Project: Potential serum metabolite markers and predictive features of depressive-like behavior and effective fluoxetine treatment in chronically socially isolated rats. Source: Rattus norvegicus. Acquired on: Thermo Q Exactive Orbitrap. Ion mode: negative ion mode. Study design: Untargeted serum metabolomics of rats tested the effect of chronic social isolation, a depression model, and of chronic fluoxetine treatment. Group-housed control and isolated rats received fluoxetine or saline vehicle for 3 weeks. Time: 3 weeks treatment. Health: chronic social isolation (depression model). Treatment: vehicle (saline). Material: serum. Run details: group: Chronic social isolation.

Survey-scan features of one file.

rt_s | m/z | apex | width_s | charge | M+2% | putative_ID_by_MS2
578 | 143.036 | 1.7e6 | 16 | - | - |
578 | 217.019 | 1.5e6 | 13 | - | - |
578 | 217.022 | 1.1e6 | 13 | - | - |
578 | 92.035 | 9.5e5 | 62 | - | - |
578 | 289.069 | 9.4e5 | 10 | - | - |
578 | 116.073 | 9.3e5 | 13 | - | - |
578 | 269.088 | 8.2e5 | 13 | - | - |
578 | 131.036 | 6.1e5 | 16 | - | - |
581 | 161.047 | 3.1e6 | 16 | 1 | - |
581 | 259.130 | 1.9e6 | 16 | - | - |
581 | 497.076 | 1.4e6 | 19 | 1 | - |
581 | 165.035 | 1.4e6 | 10 | - | - |
581 | 91.004 | 1.3e6 | 26 | - | - |
581 | 248.034 | 1.2e6 | 19 | 2 | - |
581 | 92.929 | 7.8e5 | 48 | - | - |
584 | 192.081 | 1.4e6 | 10 | - | - |
588 | 89.025 | 3.9e7 | 19 | - | - |
588 | 87.973 | 1.4e6 | 10 | - | - |
588 | 245.044 | 1.2e6 | 16 | - | - |
591 | 140.977 | 3.1e6 | 16 | - | - |
591 | 80.975 | 9.1e5 | 23 | - | - |
591 | 71.014 | 6.9e5 | 13 | - | - |
591 | 328.484 | 6.2e5 | 19 | - | - |
594 | 72.943 | 2.9e6 | 16 | - | - |
597 | 70.946 | 4.6e6 | 19 | - | - |
597 | 178.065 | 1.1e6 | 13 | - | - |
597 | 164.840 | 7.4e5 | 19 | - | - |
601 | 134.896 | 2.3e7 | 10 | - | - |
601 | 164.837 | 1.5e7 | 10 | 1 | 22 |
601 | 136.893 | 7.1e6 | 10 | - | - |
601 | 195.977 | 4.4e6 | 23 | - | - |
601 | 142.974 | 4.4e6 | 23 | - | - |
601 | 193.980 | 3.2e6 | 23 | - | - |
601 | 87.973 | 2.6e6 | 16 | - | - |
601 | 135.896 | 2.5e6 | 13 | - | - |
601 | 197.974 | 2.0e6 | 23 | - | - |
601 | 89.970 | 1.6e6 | 19 | - | - |
601 | 163.841 | 9.7e5 | 10 | - | - |
601 | 125.948 | 9.4e5 | 23 | - | - |
601 | 116.930 | 8.5e5 | 13 | - | - |
601 | 137.893 | 8.3e5 | 13 | - | - |
601 | 329.483 | 7.5e5 | 19 | - | - |
601 | 355.984 | 7.1e5 | 19 | - | - |
601 | 170.834 | 7.0e5 | 16 | - | - |
601 | 356.983 | 6.9e5 | 23 | - | - |
601 | 262.013 | 6.0e5 | 22 | 2 | - |
604 | 160.843 | 1.1e8 | 10 | - | - |
604 | 162.840 | 1.1e8 | 13 | - | - |
604 | 197.809 | 4.5e7 | 10 | 1 | 50 |
604 | 195.812 | 3.5e7 | 10 | 1 | - |
604 | 164.837 | 3.5e7 | 23 | 1 | 9 |
604 | 152.049 | 9.3e6 | 13 | 1 | 31 |
604 | 153.870 | 6.9e6 | 10 | - | - |
604 | 158.848 | 6.7e6 | 10 | - | - |
604 | 201.803 | 4.7e6 | 10 | - | - |
604 | 155.867 | 4.3e6 | 10 | - | - |
604 | 161.844 | 2.6e6 | 10 | - | - |
604 | 80.975 | 2.3e6 | 16 | - | - |
604 | 174.840 | 2.3e6 | 10 | - | - |
604 | 61.988 | 2.2e6 | 23 | - | - |
604 | 193.816 | 2.2e6 | 10 | - | - |
604 | 126.937 | 1.4e6 | 19 | - | - |
604 | 180.067 | 1.3e6 | 13 | - | - |
604 | 132.901 | 1.2e6 | 10 | - | - |
604 | 82.972 | 1.2e6 | 19 | - | - |
604 | 128.037 | 9.4e5 | 16 | - | - |
607 | 215.034 | 4.4e8 | 13 | 1 | 34 |
607 | 395.096 | 2.7e6 | 10 | - | - |
607 | 113.026 | 2.3e6 | 9 | - | - |
607 | 332.112 | 1.2e6 | 10 | - | - |
607 | 217.019 | 1.1e6 | 13 | - | - |
607 | 128.934 | 9.2e5 | 26 | - | - |
607 | 172.018 | 8.3e5 | 13 | - | - |
607 | 217.022 | 8.2e5 | 13 | - | - |
610 | 225.062 | 1.2e8 | 13 | 1 | 2 |
610 | 179.057 | 9.1e7 | 13 | 1 | 1 |
610 | 71.014 | 1.1e7 | 13 | 1 | - |
610 | 161.047 | 1.0e7 | 13 | 1 | 1 |
610 | 119.036 | 1.0e7 | 13 | 1 | - |
610 | 101.025 | 7.4e6 | 13 | 1 | - |
610 | 143.036 | 5.5e6 | 13 | - | - |
610 | 269.088 | 3.4e6 | 10 | - | - |
610 | 131.036 | 2.1e6 | 13 | - | - |
610 | 91.004 | 1.3e6 | 10 | - | - |
610 | 85.030 | 1.1e6 | 13 | - | - |
610 | 75.009 | 8.5e5 | 52 | - | - |
610 | 162.078 | 7.3e5 | 16 | - | - |
613 | 87.009 | 4.3e6 | 30 | 1 | - |
613 | 175.026 | 2.3e6 | 13 | - | - |
613 | 149.047 | 2.0e6 | 19 | - | - |
613 | 275.054 | 1.9e6 | 13 | 1 | 28 |
613 | 112.987 | 1.9e6 | 36 | - | - |
613 | 207.052 | 9.3e5 | 59 | - | - |
613 | 108.903 | 9.2e5 | 13 | - | - |
613 | 177.041 | 8.8e5 | 29 | - | - |
613 | 223.046 | 6.0e5 | 33 | - | - |
617 | 135.031 | 1.1e7 | 13 | 1 | 1 |
617 | 133.015 | 1.5e6 | 10 | - | - |
617 | 75.009 | 1.1e6 | 20 | - | - |
617 | 110.900 | 9.0e5 | 16 | - | - |
617 | 147.031 | 8.6e5 | 13 | - | - | C5H7O5-
617 | 105.020 | 8.0e5 | 26 | - | - |
617 | 114.057 | 6.8e5 | 13 | - | - |
617 | 231.932 | 6.4e5 | 16 | - | - |
620 | 89.025 | 7.5e7 | 40 | 1 | 1 |
626 | 118.932 | 2.5e6 | 27 | - | - |
626 | 120.929 | 8.2e5 | 27 | - | - |
626 | 103.041 | 7.3e5 | 121 | - | - |
630 | 91.004 | 1.8e6 | 20 | - | - |
637 | 128.961 | 9.4e7 | 20 | 1 | 7 |
637 | 296.882 | 1.5e7 | 17 | 1 | 21 |
637 | 380.844 | 1.4e7 | 14 | 1 | 27 |
637 | 464.805 | 1.0e7 | 14 | 1 | 34 |
637 | 548.766 | 8.1e6 | 14 | 1 | 44 |
637 | 212.922 | 6.8e6 | 20 | 1 | 15 |
637 | 632.728 | 5.2e6 | 14 | 1 | 53 |
637 | 716.689 | 3.4e6 | 14 | 1 | 58 |
637 | 800.651 | 2.7e6 | 14 | 1 | 68 |
637 | 172.987 | 1.4e6 | 23 | 1 | 9 |
637 | 759.670 | 7.0e5 | 14 | 1 | - |
637 | 552.762 | 6.4e5 | 14 | 1 | - |
637 | 636.725 | 6.2e5 | 14 | - | - |
643 | 112.987 | 1.1e6 | 26 | - | - |
650 | 243.968 | 9.6e5 | 13 | - | - |
656 | 135.031 | 8.7e6 | 20 | 1 | 1 |
656 | 146.083 | 1.6e6 | 10 | - | - |
656 | 245.125 | 7.7e5 | 13 | - | - | C9H17N4O4-
660 | 89.025 | 4.5e7 | 39 | 1 | - |
660 | 206.104 | 6.8e6 | 10 | 1 | - |
660 | 87.009 | 1.9e6 | 52 | - | - |
660 | 165.041 | 1.1e6 | 16 | 1 | - |
660 | 187.110 | 7.6e5 | 10 | - | - |
660 | 75.009 | 7.3e5 | 33 | - | - |
669 | 112.983 | 1.5e6 | 13 | - | - |
673 | 180.974 | 4.3e7 | 45 | - | - |
673 | 124.009 | 3.6e7 | 10 | 1 | 4 |
673 | 588.898 | 3.2e7 | 42 | 1 | 4 |
673 | 656.886 | 2.5e7 | 45 | 1 | - |
673 | 724.873 | 2.0e7 | 42 | - | - |
673 | 191.996 | 7.9e6 | 10 | - | - |
673 | 395.957 | 4.9e6 | 10 | - | - |
673 | 463.944 | 4.6e6 | 10 | - | - |
673 | 327.970 | 4.6e6 | 10 | - | - |
673 | 599.919 | 3.6e6 | 10 | - | - |
673 | 667.907 | 3.0e6 | 10 | - | - |
673 | 793.864 | 1.8e6 | 39 | 1 | - |
673 | 725.375 | 1.8e6 | 39 | - | - |
673 | 112.992 | 7.8e5 | 39 | - | - |
673 | 726.878 | 6.8e5 | 39 | - | - |
673 | 130.052 | 6.7e5 | 13 | - | - |
673 | 765.875 | 6.5e5 | 33 | - | - |
673 | 738.888 | 6.3e5 | 42 | - | - |
676 | 112.987 | 2.2e8 | 49 | 1 | 1 |
676 | 384.936 | 5.0e7 | 42 | 1 | 3 |
676 | 452.923 | 4.5e7 | 42 | 1 | 3 |
676 | 520.910 | 3.6e7 | 42 | 1 | 4 |
676 | 602.913 | 1.0e6 | 42 | 1 | - |
679 | 316.948 | 6.5e7 | 42 | 1 | 2 |
679 | 248.961 | 6.1e7 | 42 | 1 | 2 |
679 | 186.039 | 1.5e7 | 13 | - | - |
679 | 118.052 | 9.2e6 | 13 | - | - |
679 | 322.013 | 4.2e6 | 13 | - | - |
679 | 390.001 | 3.9e6 | 13 | - | - |
679 | 457.988 | 3.7e6 | 13 | - | - |
679 | 593.963 | 3.2e6 | 13 | - | - |
679 | 661.951 | 3.1e6 | 13 | - | - |
679 | 525.975 | 3.1e6 | 13 | - | - |
679 | 157.013 | 3.0e6 | 52 | 1 | - |
679 | 254.026 | 3.0e6 | 13 | - | - |
679 | 729.939 | 2.4e6 | 13 | - | - |
679 | 657.387 | 1.6e6 | 39 | 1 | - |
679 | 727.405 | 1.6e6 | 10 | - | - |
679 | 65.435 | 1.5e6 | 26 | - | - |
679 | 761.400 | 1.3e6 | 13 | - | - |
679 | 112.990 | 1.1e6 | 42 | - | - |
679 | 72.990 | 1.0e6 | 26 | - | - |
679 | 659.418 | 9.8e5 | 10 | - | - |
679 | 767.913 | 8.4e5 | 13 | - | - |
679 | 330.964 | 8.0e5 | 42 | - | - |
679 | 398.951 | 7.8e5 | 42 | - | - |
679 | 156.029 | 7.2e5 | 13 | - | - |
679 | 670.901 | 6.3e5 | 45 | 1 | - |
682 | 725.876 | 2.3e6 | 42 | - | - |
682 | 181.977 | 1.4e6 | 42 | - | - |
682 | 466.938 | 1.1e6 | 45 | 1 | - |
682 | 691.882 | 8.6e5 | 39 | - | - |
682 | 658.890 | 7.5e5 | 42 | 1 | - |
686 | 198.050 | 8.0e6 | 13 | - | - |
686 | 334.024 | 3.6e6 | 13 | - | - |
686 | 402.012 | 3.4e6 | 13 | - | - |
686 | 130.063 | 3.3e6 | 13 | - | - |
686 | 88.041 | 2.9e6 | 13 | - | - |
686 | 537.986 | 2.5e6 | 13 | - | - |
686 | 605.974 | 2.3e6 | 13 | - | - |
686 | 91.004 | 1.9e6 | 58 | - | - |
686 | 673.962 | 1.9e6 | 13 | - | - |
686 | 112.991 | 1.7e6 | 49 | - | - |
686 | 173.094 | 1.6e6 | 13 | - | - |
686 | 241.081 | 7.5e5 | 16 | - | - |
692 | 792.861 | 1.2e7 | 42 | - | - |
692 | 690.879 | 6.7e6 | 39 | - | - |
692 | 758.867 | 5.7e6 | 39 | 1 | - |
692 | 622.892 | 5.6e6 | 39 | - | - |
692 | 860.848 | 4.3e6 | 39 | 1 | - |
692 | 826.854 | 2.7e6 | 39 | 1 | - |
692 | 759.369 | 1.6e6 | 39 | 2 | - |
692 | 793.362 | 1.3e6 | 39 | - | - |
692 | 623.394 | 1.2e6 | 42 | 1 | - |
692 | 827.356 | 8.3e5 | 36 | - | - |
692 | 697.887 | 6.6e5 | 36 | - | - |
692 | 663.893 | 6.0e5 | 39 | 1 | - |
695 | 691.381 | 1.6e6 | 39 | - | - |
695 | 534.925 | 1.0e6 | 45 | - | - |
695 | 72.990 | 9.8e5 | 16 | - | - |
695 | 554.904 | 6.5e5 | 42 | 1 | - |
695 | 80.544 | 6.4e5 | 29 | - | - |
695 | 731.881 | 6.0e5 | 39 | - | - |
699 | 89.025 | 3.7e7 | 23 | - | - |
702 | 236.016 | 6.4e6 | 10 | 1 | - |
702 | 304.003 | 4.0e6 | 10 | - | - |
702 | 507.965 | 2.4e6 | 10 | - | - |
702 | 711.928 | 1.6e6 | 10 | - | - |
702 | 718.400 | 1.0e6 | 10 | - | - |
702 | 128.037 | 9.8e5 | 10 | - | - |
702 | 752.394 | 9.4e5 | 10 | - | - |
702 | 786.388 | 8.6e5 | 10 | - | - |
702 | 650.413 | 7.6e5 | 10 | - | - |
705 | 146.047 | 8.6e6 | 10 | 1 | - |
705 | 168.029 | 3.3e6 | 10 | - | - |
705 | 371.990 | 3.3e6 | 10 | 1 | - |
705 | 214.034 | 2.6e6 | 10 | - | - |
705 | 439.977 | 2.4e6 | 10 | - | - |
705 | 643.940 | 2.0e6 | 10 | - | - |
705 | 575.952 | 1.9e6 | 10 | - | - |
705 | 779.916 | 1.3e6 | 10 | - | - |
705 | 684.407 | 8.4e5 | 13 | - | - |
715 | 225.062 | 4.5e6 | 13 | 1 | 2 |
715 | 620.974 | 1.3e6 | 13 | - | - |
718 | 213.050 | 4.9e7 | 13 | 1 | 1 |
718 | 89.025 | 4.0e7 | 23 | 1 | - |
718 | 281.037 | 1.4e7 | 13 | 1 | - |
718 | 349.024 | 1.0e7 | 13 | 1 | - |
718 | 381.100 | 7.3e6 | 10 | - | - |
718 | 417.012 | 6.4e6 | 13 | - | - |
718 | 449.088 | 5.1e6 | 10 | - | - |
718 | 517.075 | 3.7e6 | 10 | - | - |
718 | 484.999 | 3.5e6 | 10 | - | - |
718 | 91.004 | 1.9e6 | 26 | - | - |
718 | 552.986 | 1.8e6 | 10 | - | - |
718 | 325.125 | 6.4e5 | 10 | - | - |
721 | 145.063 | 1.9e8 | 13 | 1 | 1 |
721 | 313.113 | 2.2e7 | 10 | - | - |
721 | 127.053 | 1.5e7 | 13 | 1 | - |
721 | 128.037 | 8.1e6 | 13 | - | - |
721 | 146.060 | 1.4e6 | 13 | - | - |
721 | 257.076 | 9.8e5 | 13 | - | - |
725 | 164.040 | 3.3e6 | 13 | - | - |
725 | 232.026 | 1.2e6 | 13 | - | - |
728 | 89.025 | 4.0e7 | 23 | 1 | - |
731 | 131.047 | 1.4e7 | 10 | 1 | 1 |
731 | 74.025 | 2.6e6 | 10 | - | - |
731 | 258.070 | 2.0e6 | 10 | - | - |
731 | 199.034 | 1.3e6 | 13 | - | - |
734 | 89.025 | 4.0e7 | 10 | - | - |
734 | 172.024 | 7.7e6 | 13 | 1 | - |
734 | 231.060 | 7.1e6 | 13 | 1 | - |
734 | 135.031 | 2.7e6 | 13 | 1 | - |
734 | 108.044 | 2.4e6 | 13 | - | - |
734 | 188.105 | 2.4e6 | 13 | - | - |
734 | 105.040 | 2.0e6 | 10 | - | - |
734 | 165.041 | 1.4e6 | 13 | 1 | - |
734 | 92.035 | 1.0e6 | 36 | - | - |
734 | 145.099 | 8.7e5 | 13 | - | - |
734 | 148.063 | 8.2e5 | 13 | - | - |
741 | 132.031 | 2.7e6 | 13 | 1 | - |
751 | 103.041 | 6.5e5 | 39 | - | - |
761 | 203.068 | 1.2e6 | 13 | 1 | - | C7H11N2O5-
764 | 131.084 | 3.9e7 | 13 | 1 | - |
764 | 174.089 | 2.9e7 | 13 | 1 | - |
764 | 195.052 | 2.1e6 | 17 | 1 | - | C6H11O7-
764 | 242.076 | 2.0e6 | 17 | 1 | - |
764 | 371.166 | 9.2e5 | 10 | - | - | C12H24N6NaO6-
767 | 89.025 | 4.1e7 | 33 | 1 | 1 |
767 | 91.004 | 1.9e6 | 30 | - | - |
767 | 87.009 | 1.5e6 | 30 | - | - |
767 | 92.035 | 1.1e6 | 27 | - | - |
777 | 91.004 | 1.5e6 | 10 | - | - |
781 | 214.049 | 1.9e6 | 13 | 1 | - | C5H13NO6P-
784 | 274.104 | 1.4e6 | 13 | 1 | - | C10H16N3O6-
794 | 89.025 | 3.6e7 | 37 | 1 | - |
794 | 91.004 | 1.8e6 | 30 | - | - |
794 | 92.035 | 1.0e6 | 37 | - | - |
801 | 253.050 | 1.7e6 | 13 | 1 | - |
808 | 90.028 | 1.1e6 | 20 | - | - |
837 | 89.025 | 3.6e7 | 27 | 1 | - |
837 | 302.101 | 9.7e6 | 17 | 1 | 2 | C9H21NO8P-
837 | 242.080 | 3.4e6 | 13 | 1 | 1 |
837 | 91.004 | 2.1e6 | 46 | - | - |
837 | 87.009 | 1.4e6 | 40 | - | - |
847 | 89.025 | 3.6e7 | 40 | 1 | 1 |
847 | 92.035 | 1.1e6 | 23 | - | - |
847 | 103.041 | 6.6e5 | 228 | - | - |
867 | 90.028 | 1.1e6 | 30 | - | - |
867 | 92.035 | 1.0e6 | 20 | - | - |
887 | 91.004 | 1.8e6 | 46 | - | - |
887 | 61.988 | 5.9e5 | 30 | - | - |
890 | 92.035 | 1.0e6 | 20 | - | - |
897 | 89.025 | 3.2e7 | 46 | 1 | - |
897 | 158.980 | 1.6e6 | 33 | 1 | 13 |
903 | 87.009 | 1.3e6 | 59 | - | - |
913 | 92.035 | 1.0e6 | 16 | - | - |
920 | 186.126 | 6.3e5 | 13 | 1 | - |
936 | 87.009 | 1.3e6 | 23 | - | - |
940 | 91.004 | 2.1e6 | 26 | - | - |
953 | 92.035 | 1.1e6 | 39 | - | - |
953 | 96.961 | 1.1e6 | 16 | - | - |
953 | 61.988 | 6.5e5 | 16 | - | - |
966 | 89.025 | 3.7e7 | 30 | 1 | 1 |
969 | 154.063 | 6.3e7 | 13 | 1 | - |
969 | 163.074 | 1.2e7 | 13 | - | - |
969 | 87.009 | 1.5e6 | 49 | - | - |
969 | 309.132 | 1.5e6 | 13 | 1 | - | C12H17N6O4-
969 | 110.074 | 7.8e5 | 13 | - | - |
969 | 155.060 | 7.7e5 | 13 | 1 | - |
969 | 331.114 | 6.4e5 | 13 | 1 | - |
973 | 91.004 | 2.3e6 | 26 | - | - |
979 | 90.028 | 1.3e6 | 20 | - | - |
986 | 91.004 | 2.2e6 | 20 | - | - |
989 | 173.105 | 6.4e7 | 13 | 1 | - |
989 | 89.025 | 3.7e7 | 30 | 1 | - |
989 | 131.084 | 2.1e7 | 13 | 1 | - |
989 | 183.113 | 3.6e6 | 16 | - | - |
989 | 347.216 | 1.8e6 | 10 | - | - |
989 | 156.079 | 1.6e6 | 13 | - | - |
989 | 92.035 | 1.3e6 | 43 | - | - |
989 | 393.222 | 1.2e6 | 10 | - | - |
989 | 219.110 | 1.1e6 | 16 | 1 | - |
989 | 174.103 | 1.0e6 | 13 | 1 | - |
989 | 567.333 | 9.4e5 | 13 | 1 | - |
989 | 241.092 | 7.6e5 | 16 | 1 | - |
989 | 138.095 | 7.5e5 | 13 | - | - |
999 | 168.079 | 5.0e6 | 13 | 1 | - |
999 | 190.929 | 1.1e6 | 551 | 1 | - |
1012 | 91.004 | 2.2e6 | 20 | - | - |
1012 | 92.035 | 1.3e6 | 17 | - | - |
1012 | 225.100 | 7.6e5 | 13 | - | - | Carnosine, C9H14N4O3 [M-H]-
1015 | 145.099 | 7.8e6 | 13 | 1 | - |
1019 | 89.025 | 3.3e7 | 16 | 1 | - |
1022 | 89.023 | 6.1e5 | 23 | - | - |
1025 | 87.009 | 1.2e6 | 17 | - | - |
1029 | 90.028 | 1.1e6 | 10 | - | - |
1038 | 92.035 | 1.2e6 | 33 | - | - |
1038 | 90.028 | 1.1e6 | 40 | - | - |
1038 | 131.084 | 8.2e5 | 13 | 1 | - |
1052 | 91.004 | 2.3e6 | 43 | - | - |
1052 | 87.009 | 1.3e6 | 33 | - | - |
1062 | 89.025 | 3.2e7 | 17 | 1 | - |
1065 | 92.035 | 1.2e6 | 27 | - | - |
1068 | 89.025 | 3.1e7 | 17 | 1 | - |
1082 | 87.009 | 1.2e6 | 33 | - | - |
1098 | 91.004 | 2.2e6 | 23 | - | - |
1105 | 92.035 | 1.3e6 | 33 | - | - |
1108 | 89.025 | 3.2e7 | 30 | - | - |
1108 | 112.987 | 2.6e6 | 136 | - | - |
1125 | 87.009 | 1.1e6 | 23 | - | - |
1131 | 89.025 | 3.1e7 | 20 | - | - |
1131 | 92.035 | 1.3e6 | 27 | - | - |
1145 | 89.025 | 3.2e7 | 13 | - | - |
1145 | 92.035 | 1.3e6 | 17 | - | - |
1158 | 90.028 | 1.1e6 | 93 | - | - |
1161 | 126.937 | 6.0e5 | 142 | - | - |
1168 | 89.025 | 3.0e7 | 13 | - | - |
1174 | 89.025 | 3.1e7 | 13 | - | - |
1174 | 112.987 | 2.5e6 | 106 | - | - |
1174 | 87.009 | 1.2e6 | 17 | - | - |
1178 | 92.035 | 1.4e6 | 33 | - | - |
1188 | 89.025 | 3.1e7 | 16 | - | - |
1191 | 87.009 | 1.2e6 | 40 | - | - |
1198 | 174.957 | 3.1e6 | 13 | - | - |
1198 | 90.028 | 1.0e6 | 33 | - | - |
1207 | 87.009 | 1.2e6 | 40 | - | - |
1211 | 92.035 | 1.3e6 | 23 | - | - |
1224 | 91.004 | 2.1e6 | 20 | - | - |
1234 | 89.025 | 2.9e7 | 17 | 1 | - |
1237 | 92.035 | 1.3e6 | 43 | - | - |
1247 | 91.004 | 2.7e6 | 47 | 1 | - |
1267 | 92.035 | 1.3e6 | 37 | - | - |
1271 | 87.009 | 1.1e6 | 23 | - | - |
1291 | 87.009 | 1.2e6 | 33 | - | - |
1291 | 90.028 | 1.0e6 | 66 | - | - |
1307 | 89.025 | 3.0e7 | 20 | - | - |
1307 | 92.035 | 1.4e6 | 23 | - | - |
1310 | 112.987 | 2.5e6 | 70 | - | - |
1310 | 91.004 | 2.1e6 | 23 | - | - |
1310 | 132.869 | 6.2e5 | 386 | - | - |
1330 | 92.035 | 1.3e6 | 20 | - | - |
1337 | 89.025 | 2.8e7 | 27 | - | - |
1354 | 87.009 | 1.1e6 | 23 | - | - |
1367 | 89.025 | 2.9e7 | 27 | - | - |
1367 | 92.035 | 1.3e6 | 13 | - | - |
